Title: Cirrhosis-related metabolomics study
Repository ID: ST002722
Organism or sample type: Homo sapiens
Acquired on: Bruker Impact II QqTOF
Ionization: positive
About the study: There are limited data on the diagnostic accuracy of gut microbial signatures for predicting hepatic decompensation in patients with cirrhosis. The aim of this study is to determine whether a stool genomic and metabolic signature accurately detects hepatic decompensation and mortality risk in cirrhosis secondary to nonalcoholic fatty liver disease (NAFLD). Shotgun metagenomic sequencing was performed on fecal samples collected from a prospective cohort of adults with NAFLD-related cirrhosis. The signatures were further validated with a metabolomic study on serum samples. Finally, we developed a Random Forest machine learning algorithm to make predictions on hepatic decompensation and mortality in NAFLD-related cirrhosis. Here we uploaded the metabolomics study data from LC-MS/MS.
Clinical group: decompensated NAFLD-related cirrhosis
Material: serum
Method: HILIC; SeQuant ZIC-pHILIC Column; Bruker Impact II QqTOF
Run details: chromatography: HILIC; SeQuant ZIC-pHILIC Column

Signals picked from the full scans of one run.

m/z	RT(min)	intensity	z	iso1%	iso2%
132.101	14.84	6.5e2	-	-	-
81.031	14.89	6.2e2	-	-	-
146.081	14.91	4.7e2	-	-	-
311.199	14.97	7.0e2	-	-	-
315.231	15.00	6.2e2	-	-	-
113.107	15.01	5.7e2	-	-	-
311.197	15.02	7.1e2	-	-	-
176.146	15.04	4.7e2	-	-	-
175.027	15.05	6.6e2	-	-	-
125.071	15.05	5.6e2	-	-	-
157.016	15.06	8.7e2	-	-	-
191.139	15.06	4.9e2	-	-	-
311.200	15.07	6.0e2	-	-	-
315.233	15.09	5.4e2	-	-	-
148.060	15.10	6.6e2	-	-	-
264.214	15.21	7.1e2	-	-	-
132.101	15.23	4.8e2	-	-	-
203.150	15.23	8.9e2	-	-	-
116.106	15.29	8.7e2	-	-	-
343.233	15.31	6.6e2	-	-	-
163.133	15.32	7.6e2	-	-	-
311.200	15.32	6.4e2	-	-	-
113.108	15.32	5.6e2	-	-	-
321.249	15.33	1.8e3	-	-	-
183.110	15.38	2.2e3	-	-	-
170.092	15.38	1.2e3	-	-	-
131.089	15.38	9.1e2	-	-	-
144.101	15.38	8.6e2	-	-	-
84.081	15.39	8.9e2	-	-	-
372.217	15.40	6.0e2	-	-	-
147.112	15.42	7.2e2	-	-	-
116.070	15.42	6.7e2	-	-	-
157.080	15.43	4.4e2	-	-	-
191.138	15.44	1.4e3	-	-	-
174.123	15.44	5.5e2	-	-	-
189.160	15.45	5.2e2	-	-	-
111.055	15.45	5.6e2	-	-	-
133.097	15.47	5.7e2	-	-	-
264.215	15.47	4.8e2	-	-	-
119.089	15.47	6.2e2	-	-	-
148.060	15.48	6.3e2	-	-	-
158.996	15.48	5.8e2	-	-	-
274.024	15.48	6.5e2	-	-	-
228.195	15.49	4.3e2	-	-	-
487.209	15.51	7.8e2	-	-	-
487.214	15.51	8.9e2	-	-	-
175.119	15.53	5.1e2	-	-	-
148.060	15.58	5.4e2	-	-	-
157.080	15.58	5.0e2	-	-	-
175.119	15.59	5.1e2	-	-	-
157.016	15.60	5.8e2	-	-	-
133.096	15.60	4.8e2	-	-	-
125.071	15.61	6.0e2	-	-	-
315.230	15.61	5.1e2	-	-	-
331.147	15.66	1.1e3	-	-	-
264.216	15.66	5.7e2	-	-	-
311.200	15.68	7.4e2	-	-	-
310.168	15.69	1.1e3	-	-	-
148.060	15.73	5.3e2	-	-	-
132.102	15.74	5.8e2	-	-	-
81.031	15.82	4.4e2	-	-	-
315.231	15.89	6.9e2	-	-	-
125.070	15.90	4.9e2	-	-	-
132.102	15.93	5.2e2	-	-	-
157.017	15.95	9.9e2	-	-	-
83.022	15.97	2.3e3	-	-	-
317.133	15.99	7.0e2	-	-	-
119.089	15.99	5.0e2	-	-	-
189.134	16.04	1.6e3	-	-	-
158.995	16.07	5.8e2	-	-	-
164.073	16.11	6.7e2	-	-	-
112.076	16.11	5.8e2	-	-	-
645.360	16.11	5.0e2	-	-	-
155.973	16.12	1.1e3	-	-	-
315.199	16.12	9.9e2	-	-	-
477.270	16.12	9.7e2	-	-	-
102.055	16.12	8.4e2	-	-	-
170.092	16.13	1.3e3	-	-	-
623.374	16.13	7.2e2	-	-	-
101.107	16.15	1.1e3	-	-	-
264.216	16.15	6.9e2	-	-	-
102.092	16.18	9.3e2	-	-	-
358.200	16.18	6.3e2	-	-	-
212.094	16.26	7.0e2	-	-	-
128.070	16.29	7.7e2	-	-	-
337.172	16.33	1.8e3	-	-	-
175.144	16.33	4.6e2	-	-	-
338.174	16.36	4.8e2	-	-	-
311.199	16.42	7.3e2	-	-	-
173.985	16.42	4.8e2	-	-	-
279.202	16.43	1.4e3	-	-	-
567.932	16.43	6.4e2	-	-	-
83.021	16.44	1.3e3	-	-	-
550.904	16.44	1.1e3	-	-	-
138.052	16.55	4.3e2	-	-	-
175.027	16.58	4.6e2	-	-	-
287.166	16.62	7.5e2	-	-	-
266.190	16.68	9.4e2	-	-	-
190.137	16.71	1.1e3	-	-	-
173.985	16.71	5.3e2	-	-	-
